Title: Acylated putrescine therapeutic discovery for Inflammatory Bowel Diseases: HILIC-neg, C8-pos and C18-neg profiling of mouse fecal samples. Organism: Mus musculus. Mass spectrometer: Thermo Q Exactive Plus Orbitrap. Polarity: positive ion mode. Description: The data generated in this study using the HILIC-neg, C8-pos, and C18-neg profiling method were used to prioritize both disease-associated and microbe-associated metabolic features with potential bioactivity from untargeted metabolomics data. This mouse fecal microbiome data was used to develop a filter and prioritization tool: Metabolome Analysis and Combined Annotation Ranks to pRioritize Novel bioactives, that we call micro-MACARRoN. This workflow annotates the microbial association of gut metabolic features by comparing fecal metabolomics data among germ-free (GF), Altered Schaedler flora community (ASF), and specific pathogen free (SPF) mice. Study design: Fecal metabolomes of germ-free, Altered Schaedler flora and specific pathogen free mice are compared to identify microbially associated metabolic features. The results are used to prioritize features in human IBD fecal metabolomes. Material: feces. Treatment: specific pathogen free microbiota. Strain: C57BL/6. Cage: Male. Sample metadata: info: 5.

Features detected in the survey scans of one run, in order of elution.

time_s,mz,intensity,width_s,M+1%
42,269.175,6.7e5,4,-
42,447.237,6.7e5,3,37
42,563.323,6.7e5,3,-
42,441.203,6.7e5,3,-
42,458.297,6.6e5,3,-
42,535.276,6.5e5,3,49
42,444.281,6.1e5,3,-
42,516.301,5.8e5,3,-
42,357.181,5.7e5,4,-
42,258.207,5.6e5,4,-
42,334.213,5.4e5,3,-
42,453.344,5.2e5,3,-
42,608.386,5.0e5,3,-
42,356.228,4.7e5,3,-
42,332.197,4.6e5,3,-
42,245.186,4.6e5,3,-
42,499.254,4.4e5,5,-
42,309.145,4.3e5,9,-
42,288.254,4.1e5,3,-
42,438.238,3.5e5,4,-
42,395.229,3.4e5,4,-
42,286.176,3.3e5,10,-
42,515.319,3.2e5,2,-
42,348.192,3.2e5,8,-
42,337.213,3.2e5,3,-
42,291.170,3.1e5,4,-
42,435.236,3.1e5,5,-
42,404.217,3.1e5,5,-
42,373.245,3.0e5,3,-
42,367.186,3.0e5,4,-
42,227.128,3.0e5,4,-
42,318.202,2.9e5,3,-
42,370.208,2.9e5,3,-
42,652.412,2.9e5,3,-
42,350.218,2.9e5,2,-
42,470.265,2.9e5,3,-
42,568.315,2.9e5,4,-
42,374.207,2.9e5,4,-
42,438.285,2.9e5,3,-
42,352.140,2.9e5,5,-
42,350.171,2.8e5,4,-
42,289.118,2.8e5,5,-
42,264.217,2.7e5,5,-
42,598.336,2.7e5,3,-
42,346.187,2.7e5,4,-
42,390.203,2.7e5,5,-
42,332.161,2.7e5,1,-
42,448.220,2.6e5,3,-
42,396.193,2.6e5,4,-
42,266.175,2.6e5,2,-
42,312.155,2.5e5,3,-
42,265.118,2.5e5,4,-
42,621.314,1.4e6,3,38
42,533.298,1.3e6,3,39
42,338.207,1.0e6,8,-
42,477.271,8.6e5,3,-
42,473.240,7.1e5,4,30
42,571.274,6.6e5,3,-
42,442.269,5.6e5,4,-
42,462.269,5.1e5,3,-
42,502.323,4.9e5,3,-
42,366.182,4.7e5,3,-
42,567.282,4.1e5,3,-
42,357.213,3.7e5,3,-
42,305.150,3.7e5,4,-
42,351.155,3.6e5,9,-
42,336.202,3.4e5,5,-
42,323.197,3.4e5,3,-
42,312.192,3.3e5,4,-
42,309.191,3.2e5,4,-
42,320.161,3.1e5,4,-
42,345.213,3.0e5,3,-
42,395.182,3.0e5,4,-
42,519.281,2.8e5,4,-
42,557.259,2.8e5,2,-
42,441.189,2.7e5,6,-
42,332.171,2.7e5,5,-
42,481.165,2.7e5,2,-
42,353.217,2.7e5,3,-
42,349.176,2.7e5,5,-
42,584.309,2.6e5,4,-
42,484.280,2.5e5,4,-
42,260.150,2.5e5,5,-
43,414.270,6.9e5,4,-
43,370.244,6.5e5,3,-
43,323.160,5.5e5,8,-
43,413.170,5.4e5,5,-
43,520.282,5.1e5,5,-
43,307.165,4.9e5,9,-
43,555.280,4.7e5,5,-
43,459.260,4.7e5,5,-
43,445.232,4.6e5,3,-
43,364.187,3.6e5,4,-
43,539.286,3.4e5,3,-
43,590.324,3.4e5,3,-
43,437.169,3.2e5,5,-
43,334.186,3.1e5,5,-
43,392.229,3.1e5,4,-
43,384.224,3.0e5,3,-
43,407.194,3.0e5,5,-
43,494.284,3.0e5,4,-
43,415.223,2.8e5,4,-
43,273.124,1.5e6,4,20
43,472.313,5.7e5,3,-
43,511.256,5.2e5,3,-
43,585.292,4.1e5,6,-
43,331.174,3.5e5,2,-
43,516.339,3.2e5,3,-
43,400.269,2.8e5,2,-
43,283.115,2.8e5,4,-
43,547.312,2.7e5,5,-
43,272.150,2.6e5,5,-
43,287.147,1.1e6,4,-
43,643.295,6.8e5,4,37
43,489.307,5.3e5,4,-
43,313.163,2.6e5,3,-
43,412.236,2.5e5,3,-
44,428.286,4.7e5,3,-
44,424.193,7.3e5,6,-
44,511.290,4.2e5,3,-
44,530.354,3.1e5,3,-
44,244.191,2.7e5,3,-
44,603.303,4.5e5,4,29
44,411.236,2.6e5,3,-
45,265.165,8.5e5,4,-
45,341.171,5.8e5,6,-
45,384.260,3.1e5,3,-
45,486.328,3.1e5,3,-
45,625.285,3.0e5,2,-
45,311.147,2.7e5,5,-
45,267.121,2.6e5,4,-
45,340.233,8.9e5,3,14
45,345.189,8.2e5,3,-
45,251.185,3.3e5,4,-
45,318.191,3.1e5,4,-
45,251.126,2.9e5,5,-
45,325.155,2.8e5,5,-
45,367.210,3.1e5,5,-
45,293.063,3.0e5,5,-
45,281.111,3.0e5,4,-
45,403.231,2.6e5,2,-
45,238.141,2.5e5,2,-
45,398.275,1.2e6,3,18
45,261.095,4.3e5,4,-
45,381.249,3.5e5,2,-
46,244.079,1.1e6,5,9
46,237.084,3.5e5,5,-
46,569.170,3.3e5,5,-
46,311.121,1.2e6,4,15
46,305.084,1.1e6,5,13
46,437.127,8.0e5,5,-
46,295.105,4.4e5,5,-
46,291.070,2.7e5,4,-
46,406.132,2.6e5,3,-
46,383.116,2.6e5,3,-
46,365.106,2.5e5,5,-
49,416.135,4.6e5,15,-
51,252.045,4.5e5,127,-
132,417.202,5.1e5,9,24
132,439.184,7.7e5,9,26
147,246.206,2.8e5,31,-
147,449.154,1.1e6,149,-
148,278.233,4.9e5,30,-
161,450.157,2.5e5,149,-
166,443.229,9.1e5,4,26
166,407.194,6.1e5,6,22
166,473.240,5.8e5,4,-
167,385.212,1.1e6,5,23
168,273.123,8.2e5,13,17
170,452.193,3.5e5,7,21
170,238.067,4.6e5,159,-
170,447.237,3.4e5,7,22
171,265.165,5.9e5,10,12
172,445.234,3.6e5,5,28
172,287.147,3.9e5,10,14
174,295.105,1.0e6,13,17
175,437.171,2.5e5,4,25
176,613.283,1.2e6,5,33
176,243.088,3.2e5,5,14
179,306.264,4.5e5,5,17
180,639.325,4.5e5,7,-
180,628.300,5.7e5,3,37
180,533.298,4.7e5,10,-
180,255.113,3.9e5,5,19
180,606.318,3.6e5,4,40
180,309.191,2.8e5,7,17
181,535.277,4.6e5,6,34
181,433.174,4.0e5,4,28
181,384.223,2.6e5,6,-
182,463.185,1.5e6,3,30
182,441.202,7.8e5,3,-
183,347.137,8.7e5,4,21
184,325.155,1.3e6,4,22
185,549.293,1.2e6,6,32
185,598.336,4.3e5,5,38
186,370.244,6.4e5,6,16
186,341.171,1.0e6,4,17
187,511.256,9.7e5,4,29
187,612.305,8.2e5,3,36
187,590.323,4.6e5,3,-
